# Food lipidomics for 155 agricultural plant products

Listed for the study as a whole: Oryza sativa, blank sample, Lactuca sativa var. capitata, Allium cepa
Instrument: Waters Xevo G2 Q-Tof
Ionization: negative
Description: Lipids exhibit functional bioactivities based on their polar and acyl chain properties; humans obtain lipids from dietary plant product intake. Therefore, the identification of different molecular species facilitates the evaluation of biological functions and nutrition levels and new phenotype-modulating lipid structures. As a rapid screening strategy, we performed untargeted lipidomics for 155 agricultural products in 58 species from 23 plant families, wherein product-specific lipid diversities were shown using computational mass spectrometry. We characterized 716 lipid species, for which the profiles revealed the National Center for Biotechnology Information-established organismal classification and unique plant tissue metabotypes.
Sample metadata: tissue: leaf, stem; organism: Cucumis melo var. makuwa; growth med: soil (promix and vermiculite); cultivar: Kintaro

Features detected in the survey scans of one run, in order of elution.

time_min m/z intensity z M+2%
6.82 691.436 6.4e2 - -
6.82 1033.798 2.8e2 - -
6.82 732.447 3.2e2 - -
6.83 693.457 6.6e2 - -
6.84 692.437 3.0e2 - -
6.84 257.819 2.2e2 - -
6.84 670.454 7.1e2 - -
6.84 868.684 6.6e2 - -
6.84 913.704 2.0e2 - -
6.85 122.038 3.1e2 - -
6.85 1441.917 2.7e2 - -
6.85 146.966 2.7e2 - -
6.85 880.692 2.6e2 - -
6.85 134.040 2.2e2 - -
6.86 534.497 6.3e2 - -
6.86 868.667 4.6e2 - -
6.87 481.499 3.0e2 - -
6.87 1443.917 5.3e2 - -
6.87 552.539 2.5e2 - -
6.87 840.593 2.2e2 - -
6.88 1444.940 5.4e2 - -
6.88 219.844 4.4e2 - -
6.88 697.485 4.2e2 - -
6.88 159.974 2.5e2 - -
6.88 106.037 2.3e2 - -
6.88 534.502 7.2e2 - -
6.88 695.469 5.7e2 1 -
6.88 485.284 3.0e2 - -
6.88 767.415 2.2e2 - -
6.89 937.543 4.0e2 - -
6.89 322.722 3.4e2 - -
6.89 693.449 7.0e2 - -
6.89 299.204 4.9e2 - -
6.89 551.535 3.4e2 - -
6.89 481.486 2.1e2 - -
6.89 134.036 2.1e2 - -
6.89 221.841 2.0e2 - -
6.90 672.467 3.4e2 - -
6.91 180.836 4.8e2 - -
6.91 756.435 2.4e2 - -
6.91 1420.938 3.3e2 - -
6.91 322.717 3.0e2 - -
6.91 758.478 2.0e2 - -
6.92 692.443 2.2e2 - -
6.93 142.879 3.1e2 - -
6.93 939.539 2.4e2 - -
6.94 1446.933 7.0e2 - -
6.94 320.714 5.4e2 - -
6.95 547.513 3.2e2 - -
6.95 1448.971 2.0e2 - -
6.95 691.444 5.6e2 - -
6.95 534.495 4.1e2 - -
6.95 1441.905 2.8e2 1 -
6.95 134.896 2.6e2 - -
6.95 101.934 2.0e2 - -
6.95 696.479 2.0e2 - -
6.95 755.431 2.0e2 - -
6.95 180.842 7.1e2 - -
6.95 106.036 4.3e2 - -
6.96 1419.901 2.7e2 1 -
6.96 159.976 2.6e2 - -
6.96 136.051 2.1e2 - -
6.97 195.813 4.8e2 - -
6.97 732.445 2.4e2 - -
6.97 130.044 2.4e2 - -
6.98 124.050 4.3e2 - -
6.98 1444.912 3.9e2 - -
6.98 754.427 4.6e2 - -
6.98 1449.977 3.0e2 - -
6.99 952.505 2.1e2 - -
6.99 692.434 2.1e2 - -
7.00 894.698 3.6e2 - -
7.00 937.533 6.0e2 - -
7.00 1419.914 2.6e2 1 -
7.00 136.052 2.4e2 - -
7.01 299.205 4.7e2 - -
7.01 123.060 3.0e2 - -
7.02 672.464 4.1e2 - -
7.02 533.490 3.1e2 - -
7.02 938.530 4.6e2 - -
7.02 673.473 3.6e2 - -
7.02 121.040 2.0e2 - -
7.03 322.718 4.0e2 - -
7.03 694.450 4.0e2 - -
7.03 732.444 2.8e2 - -
7.03 255.818 2.2e2 - -
7.03 1421.920 3.3e2 - -
7.03 1448.968 3.0e2 - -
7.05 938.542 4.4e2 - -
7.05 255.826 3.1e2 - -
7.05 101.937 2.4e2 - -
7.06 219.843 6.0e2 - -
7.06 123.056 3.0e2 - -
7.06 221.842 2.4e2 - -
7.06 692.441 2.3e2 - -
7.06 672.461 2.7e2 - -
7.06 951.513 2.4e2 1 -
7.06 755.447 2.1e2 - -
7.06 939.531 3.2e2 - -
7.06 800.550 2.0e2 - -
7.07 1446.941 5.7e2 1 -
7.07 1422.920 2.3e2 - -
7.07 142.882 2.2e2 - -
7.07 144.884 3.0e2 - -
7.08 1444.941 1.9e2 - -
7.08 485.286 3.7e2 - -
7.08 697.478 3.4e2 - -
7.08 615.533 2.4e2 - -
7.08 695.467 6.5e2 - -
7.08 672.474 3.3e2 - -
7.08 754.434 2.9e2 - -
7.09 673.462 2.8e2 - -
7.09 199.807 6.1e2 - -
7.09 221.846 2.4e2 - -
7.10 1421.943 4.7e2 - -
7.10 322.718 4.6e2 - -
7.10 219.848 4.2e2 - -
7.10 691.426 5.8e2 - -
7.11 195.813 5.7e2 - -
7.11 148.052 2.4e2 - -
7.11 756.444 2.2e2 - -
7.11 299.202 5.2e2 - -
7.12 670.454 6.4e2 - -
7.12 937.526 5.0e2 - -
7.12 101.934 2.9e2 - -
7.12 795.625 5.4e2 - -
7.12 692.435 2.9e2 - -
7.13 136.052 2.2e2 - -
7.13 320.723 4.8e2 - -
7.13 1448.959 4.8e2 - -
7.13 257.822 2.2e2 - -
7.13 734.455 2.0e2 - -
7.13 951.513 2.0e2 - -
7.14 159.978 3.4e2 - -
7.14 221.845 3.3e2 - -
7.14 681.559 6.8e2 - -
7.14 493.500 4.1e2 - -
7.14 796.636 2.5e2 - -
7.14 112.999 2.4e2 - -
7.14 699.494 2.2e2 - -
7.14 1449.970 3.3e2 - -
7.14 1443.917 2.5e2 - -
7.15 756.430 2.0e2 - -
7.15 123.058 4.7e2 - -
7.15 696.469 3.2e2 - -
7.15 494.505 2.4e2 - -
7.16 219.850 3.2e2 - -
7.16 127.051 2.7e2 - -
7.16 1421.925 4.3e2 - -
7.16 1445.953 4.1e2 1 -
7.16 682.559 3.5e2 - -
7.17 299.205 6.6e2 - -
7.17 561.529 7.0e2 1 -
7.17 951.500 3.4e2 - -
7.17 144.884 3.0e2 - -
7.17 796.641 2.2e2 - -
7.18 1444.909 2.4e2 1 -
7.18 1396.921 2.0e2 - -
7.18 106.042 2.2e2 - -
7.18 134.039 2.0e2 - -
7.19 1446.976 4.0e2 1 -
7.19 255.828 2.0e2 - -
7.19 754.424 3.0e2 - -
7.20 257.820 2.4e2 - -
7.20 142.883 3.6e2 - -
7.20 106.045 2.8e2 - -
7.21 199.804 5.5e2 - -
7.21 732.447 2.8e2 - -
7.21 124.054 2.1e2 - -
7.22 1449.958 3.3e2 - -
7.22 121.041 2.8e2 - -
7.22 219.845 2.3e2 - -
7.22 1397.919 2.3e2 - -
7.22 696.476 2.7e2 - -
7.22 672.472 4.0e2 - -
7.22 897.715 3.4e2 - -
7.23 299.205 4.7e2 - -
7.23 255.820 2.9e2 - -
7.23 732.432 2.8e2 - -
7.23 938.530 5.6e2 - -
7.23 106.041 2.1e2 - -
7.24 672.462 3.2e2 - -
7.25 896.708 4.3e2 - -
7.25 562.531 3.1e2 - -
7.26 123.057 2.5e2 - -
7.26 897.731 2.4e2 - -
7.26 693.446 7.3e2 - -
7.26 818.594 6.0e2 - -
7.26 942.747 2.3e2 - -
7.26 756.446 2.1e2 - -
7.26 1398.942 2.0e2 - -
7.26 136.055 2.2e2 - -
7.27 937.532 5.4e2 - -
7.27 694.463 4.2e2 - -
7.27 199.807 4.1e2 - -
7.28 197.806 6.9e2 - -
7.28 322.714 4.8e2 - -
7.28 939.515 2.3e2 - -
7.28 756.425 2.1e2 - -
7.28 818.581 3.7e2 - -
7.28 938.541 2.1e2 - -
7.28 221.839 2.4e2 - -
7.29 697.477 4.4e2 - -
7.29 1447.962 4.1e2 - -
7.29 696.464 3.3e2 - -
7.29 1445.938 2.3e2 - -
7.29 130.041 5.7e2 - -
7.29 299.203 4.2e2 - -
7.29 767.417 2.3e2 - -
7.30 320.712 4.8e2 - -
7.30 148.048 2.5e2 - -
7.31 1449.980 2.8e2 - -
7.31 144.883 7.8e2 - -
7.31 187.945 3.1e2 - -
7.31 159.975 2.9e2 - -
7.31 320.722 2.7e2 - -
7.31 107.025 2.4e2 - -
7.32 695.462 4.9e2 - -
7.32 694.449 2.3e2 - -
7.32 699.499 2.1e2 - -
7.32 696.475 1.9e2 - -
7.32 142.881 3.8e2 - -
7.32 144.879 3.5e2 - -
7.33 732.447 4.4e2 - -
7.33 123.058 3.9e2 - -
7.33 756.458 2.6e2 - -
7.34 938.546 3.5e2 - -
7.34 134.032 3.3e2 - -
7.34 320.716 2.8e2 - -
7.34 951.517 2.2e2 - -
7.35 1424.992 3.9e2 - -
7.35 124.052 2.2e2 - -
7.36 937.532 5.6e2 - -
7.36 562.530 2.8e2 - -
7.36 673.473 2.4e2 - -
7.36 1088.842 2.0e2 - -
7.37 134.036 2.7e2 - -
7.37 195.812 7.4e2 - -
7.37 148.054 2.9e2 - -
7.37 830.590 2.4e2 - -
7.37 137.012 2.1e2 - -
7.38 1448.979 3.1e2 - -
7.39 257.819 3.1e2 - -
7.39 732.434 2.1e2 - -
7.39 101.935 3.4e2 - -
7.39 146.966 2.7e2 - -
7.39 320.717 2.6e2 - -
7.39 695.470 6.2e2 - -
7.39 694.452 2.2e2 - -
7.40 255.824 2.0e2 - -
7.40 691.435 7.8e2 - -
7.40 136.050 2.8e2 - -
7.41 694.467 3.6e2 - -
7.41 562.526 3.6e2 - -
7.41 106.041 2.6e2 - -
7.41 322.713 2.4e2 - -
7.41 1451.981 2.1e2 - -
7.41 1423.968 2.6e2 - -
7.41 1397.921 2.4e2 - -
7.41 121.039 2.2e2 - -
7.42 148.052 2.2e2 - -
7.42 344.190 2.1e2 - -
7.43 142.884 3.6e2 - -
7.43 160.842 2.4e2 - -
7.44 156.978 4.2e2 - -
7.44 697.482 3.6e2 - -
7.44 734.448 2.6e2 - -
7.44 109.039 7.7e2 - -
7.44 756.451 2.3e2 - -
7.44 322.721 3.3e2 - -
7.44 938.533 3.0e2 - -
7.45 1449.984 3.5e2 1 -
7.45 1398.934 2.0e2 - -
7.46 732.448 4.5e2 - -
7.46 320.711 3.8e2 - -
7.46 187.942 2.4e2 - -
7.47 142.883 2.8e2 - -
7.47 754.427 2.0e2 - -
7.47 125.034 2.7e2 - -
7.48 672.472 5.4e2 - -
7.48 692.442 3.7e2 - -
7.48 324.716 2.2e2 - -
7.48 199.805 7.1e2 - -
7.48 937.536 5.7e2 - -
7.49 299.205 7.6e2 - -
7.49 159.976 3.3e2 - -
7.49 910.724 2.4e2 - -
7.49 953.511 2.2e2 - -
7.49 672.462 3.3e2 - -
7.49 939.538 3.0e2 - -
7.50 299.201 7.0e2 - -
7.50 195.812 7.6e2 - -
7.50 124.051 3.2e2 - -
7.50 144.885 2.2e2 - -
7.50 696.460 1.9e2 - -
7.52 106.039 2.8e2 - -
7.52 697.486 4.4e2 - -
7.52 243.900 3.3e2 - -
7.52 734.453 2.5e2 - -
7.52 257.815 2.1e2 - -
7.53 322.719 4.7e2 - -
7.53 938.532 3.5e2 - -
7.53 732.439 2.6e2 - -
7.53 221.846 4.3e2 - -
7.53 692.445 3.2e2 - -
7.53 696.472 2.6e2 - -
7.54 142.885 2.7e2 - -
7.54 754.441 2.3e2 - -
7.54 944.779 2.2e2 - -
7.54 148.051 2.1e2 - -
7.54 952.523 2.2e2 - -
7.55 144.883 3.6e2 - -
7.55 130.041 2.5e2 - -
7.55 146.969 2.2e2 - -
7.55 1449.969 2.0e2 - -
7.55 199.803 4.5e2 - -
7.55 694.451 4.3e2 - -
7.55 943.753 3.2e2 1 -
7.55 123.057 2.1e2 - -
7.55 692.415 2.0e2 - -
7.56 146.964 2.8e2 - -
7.57 219.846 3.7e2 - -
7.57 136.890 2.7e2 - -
7.57 697.470 3.2e2 - -
7.57 124.055 2.0e2 - -
7.58 134.037 2.3e2 - -
7.58 243.905 2.5e2 - -
7.59 106.041 2.4e2 - -
7.60 148.057 2.1e2 - -
7.61 221.842 2.8e2 - -
7.61 110.044 2.1e2 - -
7.61 732.450 2.9e2 - -
7.61 148.051 3.0e2 - -
7.62 756.444 2.9e2 - -
7.62 109.040 7.1e2 - -
7.62 124.052 2.9e2 - -
7.63 696.471 4.7e2 - -
7.63 138.012 2.2e2 - -
7.63 144.878 3.6e2 - -
7.63 159.976 3.4e2 - -
7.64 257.822 3.6e2 - -
7.64 692.438 4.5e2 - -
7.64 109.036 3.9e2 - -
7.64 322.714 2.8e2 - -
7.64 698.493 3.1e2 - -
7.64 146.968 2.7e2 - -
7.65 199.806 4.6e2 - -
7.66 320.719 2.3e2 - -
7.66 138.025 1.9e2 - -
7.66 697.470 5.0e2 - -
7.66 694.450 4.6e2 - -
7.67 937.540 6.0e2 - -
7.67 536.441 5.2e2 - -
7.67 800.551 2.8e2 - -
7.67 221.842 2.5e2 - -
7.67 1525.167 2.0e2 - -
7.67 142.882 2.9e2 - -
7.68 1449.980 2.0e2 - -
7.69 673.475 2.3e2 - -
7.69 159.977 2.0e2 - -
7.69 952.512 3.7e2 - -
7.69 322.714 3.2e2 - -
7.69 1524.162 2.0e2 - -
7.69 101.934 3.1e2 - -
7.70 969.778 3.1e2 - -
7.70 221.844 4.6e2 - -
7.70 127.051 2.8e2 - -
7.70 134.035 2.7e2 - -
7.70 144.882 2.5e2 - -
7.71 756.447 3.2e2 - -
7.71 754.434 2.7e2 - -
7.71 938.533 6.3e2 - -
7.71 257.816 3.0e2 - -
7.71 746.595 2.6e2 - -
7.71 121.041 2.3e2 - -
7.72 670.460 6.8e2 - -
7.72 124.052 2.4e2 - -
7.72 696.475 3.7e2 - -
7.73 162.841 2.4e2 - -
7.73 137.011 2.0e2 - -
7.74 695.463 5.3e2 - -
7.74 255.824 2.7e2 - -
7.74 732.441 2.7e2 1 -
7.74 123.054 2.6e2 - -
7.74 692.432 3.7e2 - -
7.74 136.055 2.6e2 - -
7.74 142.883 3.8e2 - -
7.74 106.037 3.2e2 - -
7.74 101.934 3.0e2 - -
7.74 157.930 2.4e2 - -
7.75 187.941 2.2e2 - -
7.75 199.803 5.0e2 - -
7.75 130.042 3.2e2 - -
7.75 146.970 2.1e2 - -
7.76 692.447 3.1e2 - -
7.76 243.900 2.5e2 - -
7.76 769.386 4.5e2 - -
7.76 699.502 2.0e2 - -
7.77 939.532 2.4e2 - -
7.77 693.451 6.4e2 - -
